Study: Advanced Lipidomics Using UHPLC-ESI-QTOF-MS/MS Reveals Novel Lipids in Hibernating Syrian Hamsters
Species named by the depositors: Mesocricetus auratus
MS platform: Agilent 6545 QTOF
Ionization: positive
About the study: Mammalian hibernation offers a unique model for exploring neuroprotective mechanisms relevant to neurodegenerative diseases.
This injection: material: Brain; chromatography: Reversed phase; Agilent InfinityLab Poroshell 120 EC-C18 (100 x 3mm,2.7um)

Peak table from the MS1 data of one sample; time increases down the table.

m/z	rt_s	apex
835.541	571	5.8e2
1199.330	571	5.4e2
804.565	571	5.4e2
1256.334	572	6.9e2
822.563	572	1.7e3
876.544	572	1.4e3
835.671	572	5.7e2
880.551	572	6.8e2
824.558	573	1.6e3
801.551	573	7.0e2
759.523	573	5.7e2
918.543	573	5.2e2
759.624	574	4.6e2
800.546	574	2.0e3
768.555	574	1.8e3
970.516	575	1.1e3
757.623	575	1.6e3
813.545	576	1.3e3
971.520	576	6.8e2
737.540	576	1.2e3
787.554	576	7.8e2
835.527	577	6.7e2
708.511	577	5.1e2
680.480	577	1.8e3
816.573	577	1.2e3
746.569	577	6.5e2
439.382	577	4.6e2
804.622	578	1.2e3
1552.131	578	6.9e2
681.484	578	1.0e3
766.581	578	5.4e2
738.541	579	6.7e2
856.505	579	6.2e2
834.523	579	1.1e3
701.409	579	6.5e2
1553.132	579	5.7e2
774.542	579	4.9e2
570.546	580	8.7e2
415.273	580	5.1e2
429.375	580	4.6e2
401.347	581	4.7e2
816.542	581	1.2e3
837.521	581	1.8e3
918.522	582	7.9e2
527.436	582	6.1e2
817.577	582	7.2e2
340.393	582	4.8e2
725.520	582	4.7e2
1024.465	582	4.7e2
768.595	582	2.1e3
805.625	582	6.8e2
395.305	583	1.7e3
782.650	583	1.5e3
746.613	583	1.1e3
429.289	584	1.2e3
801.663	584	1.0e3
443.305	584	1.3e3
804.665	584	8.2e2
343.296	584	6.5e2
924.581	584	6.2e2
755.617	584	5.0e2
409.321	585	1.8e3
823.646	585	6.5e2
800.660	585	1.7e3
852.612	585	8.4e2
294.206	585	5.3e2
457.321	586	1.1e3
396.308	586	4.7e2
423.336	586	1.4e3
950.596	586	1.6e3
849.661	586	1.4e3
747.609	586	1.2e3
771.601	586	9.5e2
150.113	587	7.6e2
167.154	587	4.9e2
806.638	587	4.8e2
437.352	587	5.7e2
838.555	587	5.5e2
951.600	588	1.1e3
598.587	588	8.0e2
772.604	588	4.9e2
506.390	588	5.2e2
825.611	589	1.2e3
732.593	589	7.8e2
403.233	589	4.9e2
763.505	590	9.3e2
812.671	590	6.7e2
826.615	590	6.3e2
844.505	591	5.4e2
762.502	591	1.8e3
640.587	592	5.9e2
813.610	592	7.9e2
194.118	594	2.1e3
377.329	594	5.1e2
832.582	594	1.4e3
833.585	596	7.5e2
300.202	596	5.8e2
213.009	596	4.6e2
758.614	598	5.4e2
740.604	599	4.8e2
780.595	600	9.1e2
595.588	600	1.4e3
749.588	601	1.8e3
551.631	601	7.4e2
550.628	602	1.3e3
104.107	602	5.5e2
151.096	603	5.6e2
533.443	603	2.2e3
537.535	603	5.9e2
755.604	603	1.2e3
539.397	603	4.7e2
101.107	604	6.7e2
789.521	604	6.6e2
534.442	605	7.0e2
553.369	605	5.0e2
788.517	606	1.5e3
684.202	607	6.0e2
517.416	607	5.1e2
685.203	607	4.9e2
520.333	607	4.7e2
605.550	607	2.2e3
766.535	607	2.1e3
746.560	607	1.8e3
717.543	607	4.9e2
461.286	608	7.2e2
112.095	608	4.9e2
739.525	608	1.2e3
575.469	608	1.6e3
761.506	608	7.4e2
167.154	608	4.9e2
777.645	609	8.1e2
429.373	609	4.6e2
164.128	609	6.6e2
516.416	610	1.5e3
596.591	610	7.2e2
778.606	610	4.6e2
176.139	610	5.2e2
773.627	610	5.2e2
140.126	610	5.1e2
576.468	611	5.4e2
574.514	611	6.5e2
806.645	611	6.4e2
814.526	611	4.6e2
658.510	612	5.4e2
854.505	612	5.0e2
778.649	612	4.6e2
599.460	612	5.4e2
894.520	612	6.0e2
423.336	613	9.9e2
214.253	613	4.9e2
409.320	613	1.0e3
552.535	613	6.8e2
384.295	614	5.3e2
844.653	614	1.6e3
429.289	614	8.8e2
802.611	614	1.2e3
395.305	614	1.1e3
534.523	614	4.9e2
498.487	615	5.7e2
784.665	615	1.0e3
1000.464	615	6.0e2
801.611	615	1.5e3
223.116	615	1.2e3
443.306	615	1.0e3
148.097	616	1.8e3
812.687	616	1.6e3
834.666	616	9.0e2
457.321	616	5.4e2
934.602	617	2.3e3
785.669	617	8.1e2
1016.604	617	6.7e2
792.671	618	2.2e3
936.606	618	5.9e2
403.233	618	4.6e2
746.624	618	1.3e3
763.594	618	4.6e2
564.358	619	4.5e2
754.607	619	7.0e2
731.622	620	1.8e3
767.603	621	5.2e2
225.131	625	2.2e3
719.577	626	1.8e3
285.229	628	1.3e3
750.592	629	8.2e2
112.112	630	4.7e2
198.993	632	5.2e2
500.379	633	5.4e2
399.316	634	5.4e2
105.029	635	5.5e2
551.503	635	4.7e2
313.274	636	6.9e2
753.547	637	2.2e3
790.616	638	7.3e2
802.676	639	1.3e3
824.657	639	6.2e2
789.613	639	1.3e3
391.351	639	5.0e2
828.692	640	1.3e3
850.673	640	5.6e2
605.550	640	1.1e3
742.619	641	4.6e2
764.600	642	6.6e2
829.695	642	6.2e2
341.263	642	7.7e2
636.603	644	6.4e2
744.589	647	2.2e3
832.652	647	6.3e2
745.593	648	1.1e3
399.317	648	5.4e2
796.582	648	8.5e2
722.596	650	9.5e2
752.558	651	1.3e3
776.607	651	1.9e3
164.923	652	5.4e2
188.968	652	4.8e2
106.966	653	7.6e2
190.942	653	9.4e2
676.527	653	6.4e2
120.091	654	7.1e2
176.139	656	6.0e2
815.634	657	8.2e2
520.332	659	6.3e2
798.540	659	2.0e3
327.202	659	5.0e2
816.638	659	5.0e2
837.619	659	5.1e2
104.107	659	5.0e2
140.126	660	5.5e2
780.567	660	1.2e3
796.666	660	5.6e2
820.522	661	1.0e3
813.619	662	1.0e3
836.616	662	9.6e2
814.677	663	6.0e2
812.616	663	1.7e3
140.126	665	4.8e2
285.334	665	4.7e2
770.603	666	1.6e3
164.128	666	6.2e2
608.608	666	4.7e2
749.614	667	1.1e3
663.494	667	4.8e2
786.681	667	1.2e3
658.537	668	7.2e2
808.663	668	5.2e2
403.233	668	5.1e2
704.549	668	1.9e3
732.551	669	8.5e2
769.591	669	1.2e3
787.685	669	6.2e2
747.510	669	1.1e3
564.358	669	5.0e2
834.679	670	2.0e3
892.653	670	1.0e3
733.555	670	4.9e2
725.528	670	1.7e3
936.617	670	1.2e3
828.511	671	6.0e2
800.618	671	6.7e2
806.664	671	5.9e2
327.201	672	5.0e2
805.661	672	1.4e3
805.579	672	7.9e2
761.593	673	1.1e3
898.598	673	5.1e2
444.308	673	4.5e2
810.586	674	2.1e3
592.565	674	7.2e2
757.632	674	5.8e2
294.206	674	4.7e2
610.577	674	7.5e2
833.691	674	4.8e2
775.634	674	6.8e2
333.334	674	4.8e2
876.614	675	1.8e3
879.589	675	4.9e2
182.165	675	4.7e2
816.553	675	9.2e2
838.625	675	7.0e2
892.608	675	6.8e2
838.537	675	4.6e2
429.289	675	1.3e3
816.588	675	8.8e2
852.622	675	7.7e2
419.315	675	5.7e2
811.589	676	1.2e3
429.375	676	4.7e2
452.394	676	1.5e3
388.317	676	8.1e2
779.575	676	5.4e2
410.324	676	4.8e2
818.636	676	4.6e2
395.305	677	2.0e3
842.605	677	7.1e2
400.342	677	5.1e2
423.337	677	1.5e3
778.574	677	9.4e2
836.601	678	2.2e3
457.321	678	1.0e3
636.592	678	8.5e2
415.274	678	6.2e2
618.578	678	5.9e2
854.525	678	5.6e2
801.652	678	5.5e2
770.627	678	4.7e2
839.634	678	4.6e2
666.638	678	4.8e2
395.356	678	4.8e2
730.565	678	2.1e3
409.321	678	1.6e3
902.629	678	1.5e3
443.305	678	1.4e3
782.639	679	1.6e3
614.483	679	1.4e3
571.461	679	6.9e2
824.697	679	5.6e2
401.347	679	4.6e2
554.531	679	4.5e2
772.522	679	2.1e3
394.352	680	1.6e3
584.525	680	5.3e2
796.522	681	1.3e3
739.689	681	4.8e2
725.676	681	8.0e2
686.532	681	6.3e2
610.514	682	5.5e2
711.661	682	4.5e2
670.536	682	1.5e3
705.562	682	7.6e2
764.574	682	5.2e2
667.669	682	9.6e2
439.382	682	7.6e2
744.555	682	5.4e2
726.540	683	5.6e2
112.112	683	5.1e2
530.529	683	4.6e2
606.510	683	8.2e2
408.368	684	1.1e3
863.622	684	1.6e3
675.565	684	4.8e2
526.431	685	1.9e3
634.540	685	1.8e3
639.496	685	1.5e3
540.446	686	1.3e3
864.625	686	6.6e2
172.115	686	4.8e2
931.545	686	4.6e2
377.330	686	6.6e2
870.669	686	6.2e2
622.587	686	5.1e2
948.587	686	5.0e2
410.324	686	4.9e2
655.470	686	4.8e2
784.105	686	4.7e2
817.694	686	8.1e2
868.594	686	7.1e2
964.583	686	6.2e2
364.341	686	5.0e2
672.527	686	4.9e2
869.560	687	1.5e3
785.085	687	1.2e3
596.574	687	6.6e2
930.543	687	6.3e2
388.394	687	1.3e3
104.107	687	1.0e3
842.541	687	9.3e2
783.101	687	6.0e2
972.530	687	5.7e2
867.589	687	1.9e3
1524.190	687	6.7e2
341.264	687	4.6e2
609.592	688	7.7e2
843.544	688	5.4e2
896.684	688	1.7e3
430.389	689	1.8e3
1608.233	689	4.8e2
862.619	689	1.3e3
840.640	689	8.8e2
928.643	689	6.1e2
497.424	689	5.9e2
453.398	689	5.8e2
798.093	690	1.5e3
1550.207	690	9.2e2
506.391	690	5.2e2
770.570	690	1.5e3
540.303	690	8.5e2
860.615	690	6.9e2
792.557	690	6.7e2
594.351	691	1.1e3
1552.213	691	4.8e2
1566.223	691	1.1e3
898.696	691	6.2e2
952.612	693	1.0e3
862.699	693	6.9e2
720.554	693	1.8e3
852.587	693	1.4e3
854.637	693	9.8e2
1592.238	693	9.3e2
850.591	693	6.2e2
1205.405	693	6.0e2
